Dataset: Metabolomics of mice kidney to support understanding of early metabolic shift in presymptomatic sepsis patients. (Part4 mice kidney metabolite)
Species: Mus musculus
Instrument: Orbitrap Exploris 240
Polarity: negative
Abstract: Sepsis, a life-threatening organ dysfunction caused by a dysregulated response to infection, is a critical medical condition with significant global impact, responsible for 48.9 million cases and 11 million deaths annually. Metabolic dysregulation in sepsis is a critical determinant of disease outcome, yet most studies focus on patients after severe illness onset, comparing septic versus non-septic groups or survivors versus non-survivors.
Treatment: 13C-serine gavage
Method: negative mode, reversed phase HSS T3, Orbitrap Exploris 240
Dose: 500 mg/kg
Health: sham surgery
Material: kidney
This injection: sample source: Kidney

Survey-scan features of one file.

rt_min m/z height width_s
6.70 456.081 8.7e4 3
6.70 342.088 8.3e4 3
6.70 386.099 6.5e4 3
6.70 446.052 5.8e4 3
6.70 170.082 5.3e4 3
6.70 373.115 5.2e4 3
6.70 394.903 4.1e4 7
6.70 419.121 4.0e4 3
6.71 295.112 2.1e5 3
6.71 444.197 1.1e5 3
6.71 358.198 4.1e4 3
6.72 273.146 1.5e5 3
6.73 589.795 1.1e5 3
6.73 151.884 5.4e4 78
6.74 121.029 3.0e5 3
6.74 316.167 1.6e5 3
6.74 243.890 1.5e5 62
6.74 199.887 4.4e4 74
6.74 154.974 3.9e4 60
6.75 452.238 9.9e4 3
6.75 259.130 6.2e4 4
6.75 152.978 5.6e4 57
6.75 350.172 5.3e4 3
6.75 334.177 5.0e4 2
6.75 374.222 4.7e4 3
6.75 360.214 4.3e4 2
6.76 207.012 7.1e4 3
6.76 401.241 7.0e4 3
6.76 133.907 6.5e4 12
6.77 422.078 2.4e5 3
6.77 412.049 1.7e5 3
6.77 402.020 8.8e4 3
6.77 168.989 6.4e4 3
6.77 604.299 5.8e4 3
6.77 360.193 5.2e4 3
6.78 675.364 9.5e4 3
6.78 974.818 8.5e4 3
6.78 159.066 5.8e4 3
6.78 756.361 5.3e4 3
6.79 762.396 1.4e5 2
6.79 513.254 1.1e5 3
6.81 513.200 9.5e4 3
6.82 328.224 2.3e5 3
6.82 442.217 7.3e4 3
6.82 279.905 6.9e4 30
6.82 235.858 6.8e4 46
6.82 245.887 6.1e4 41
6.83 271.065 5.4e4 3
6.84 314.209 7.7e4 2
6.84 367.013 7.4e4 3
6.84 280.952 6.7e4 3
6.84 236.979 6.4e4 5
6.84 356.984 5.1e4 3
6.84 903.496 5.0e4 3
6.85 422.078 2.6e5 5
6.85 412.049 2.0e5 4
6.85 402.021 1.1e5 4
6.85 472.268 6.4e4 3
6.85 300.193 6.4e4 3
6.85 345.143 6.2e4 6
6.85 890.442 5.7e4 3
6.85 331.036 5.4e4 3
6.85 377.081 5.3e4 6
6.85 204.070 5.1e4 4
6.85 391.149 4.3e4 4
6.86 301.914 9.9e4 3
6.86 303.913 8.8e4 15
6.86 357.948 8.2e4 3
6.86 347.919 8.2e4 3
6.86 311.943 7.3e4 3
6.87 584.292 2.3e5 3
6.87 506.275 1.0e5 3
6.87 131.071 7.2e4 6
6.87 470.299 4.4e4 3
6.87 415.256 3.9e4 3
6.87 215.092 3.9e4 5
6.89 357.214 8.7e4 3
6.89 703.868 6.7e4 3
6.89 102.934 4.5e4 7
6.91 357.128 2.2e5 3
6.91 289.141 1.7e5 3
6.91 243.135 8.9e4 3
6.91 198.114 4.9e4 5
6.91 330.203 4.0e4 8
6.92 311.140 1.3e5 3
6.92 556.274 9.1e4 3
6.93 316.167 1.8e5 3
6.93 372.214 3.7e4 4
6.94 762.383 1.3e5 3
6.94 348.193 9.4e4 3
6.94 249.023 7.6e4 3
6.94 358.198 5.1e4 3
6.95 660.842 1.8e5 3
6.95 201.113 1.5e5 3
6.95 683.845 9.1e4 3
6.95 274.166 7.6e4 3
6.95 133.907 6.2e4 5
6.95 217.108 5.4e4 4
6.95 306.159 4.3e4 3
6.96 384.175 1.8e5 3
6.96 202.109 1.4e5 3
6.96 653.801 1.1e5 3
6.96 333.178 6.7e4 3
6.97 459.283 2.7e5 3
6.97 413.277 2.0e5 3
6.97 451.250 1.6e5 2
6.97 472.260 1.1e5 3
6.97 514.325 6.8e4 3
6.97 378.203 5.4e4 3
6.97 243.026 3.7e4 3
6.98 280.952 1.5e5 3
6.98 102.934 5.0e4 5
6.98 344.219 4.1e4 6
6.99 171.066 2.3e5 3
6.99 127.076 5.0e4 3
6.99 306.992 4.1e4 5
6.99 272.023 4.0e4 3
7.01 456.233 2.0e5 3
7.01 317.020 7.0e4 3
7.01 196.025 5.7e4 3
7.01 163.040 4.3e4 3
7.02 244.985 1.9e5 4
7.02 180.989 1.1e5 4
7.02 503.180 8.1e4 2
7.03 443.288 8.5e4 3
7.03 133.907 6.6e4 7
7.03 137.024 4.4e4 5
7.03 193.857 3.9e4 5
7.04 496.790 3.9e4 7
7.04 241.054 3.8e4 3
7.05 334.036 5.6e4 5
7.05 102.933 5.4e4 5
7.05 157.087 4.5e4 3
7.05 324.007 4.3e4 3
7.06 376.224 3.7e4 5
7.07 182.989 7.8e4 9
7.07 514.325 7.1e4 3
7.07 285.080 6.4e4 5
7.07 565.322 6.0e4 2
7.07 487.306 5.8e4 3
7.07 217.108 4.5e4 3
7.08 197.963 1.2e5 124
7.09 144.045 1.8e5 3
7.09 230.986 9.9e4 3
7.09 255.087 5.7e4 3
7.09 561.254 4.3e4 4
7.09 294.982 4.3e4 3
7.11 261.134 1.5e5 3
7.11 227.093 1.4e5 3
7.11 241.914 4.1e4 10
7.11 136.892 4.1e4 7
7.13 568.299 7.6e4 3
7.13 102.933 5.0e4 6
7.14 619.296 1.8e5 3
7.14 541.282 1.1e5 3
7.14 843.902 6.7e4 3
7.14 564.287 6.3e4 3
7.14 159.897 4.7e4 31
7.15 213.015 4.3e4 4
7.16 875.467 4.0e4 3
7.16 470.249 3.8e4 7
7.17 626.339 6.6e4 3
7.17 356.255 6.5e4 8
7.17 84.991 4.6e4 122
7.18 239.093 3.0e5 3
7.18 832.427 2.5e5 3
7.18 376.224 6.5e4 3
7.18 435.172 4.0e4 3
7.19 398.191 7.6e4 3
7.19 789.344 5.1e4 3
7.19 195.103 5.0e4 3
7.19 102.933 4.5e4 8
7.20 101.981 6.3e4 54
7.20 372.214 6.2e4 3
7.20 527.270 4.5e4 5
7.24 211.098 2.3e5 4
7.24 167.108 6.2e4 3
7.25 183.005 1.3e5 3
7.25 185.082 1.2e5 5
7.25 146.961 9.3e4 127
7.25 249.032 9.1e4 3
7.26 611.414 1.6e5 3
7.26 390.240 9.2e4 3
7.26 243.124 5.7e4 7
7.27 299.935 2.7e5 3
7.27 301.931 1.3e5 3
7.27 247.963 5.9e4 3
7.27 322.941 4.7e4 3
7.27 307.968 4.1e4 3
7.28 125.097 1.3e5 3
7.28 241.039 1.1e5 3
7.28 332.020 1.1e5 3
7.28 209.079 1.0e5 2
7.28 270.020 9.1e4 3
7.28 287.022 7.8e4 3
7.28 299.096 6.7e4 4
7.28 276.994 4.9e4 2
7.28 224.028 4.0e4 3
7.29 339.956 2.0e5 3
7.29 329.927 7.2e4 3
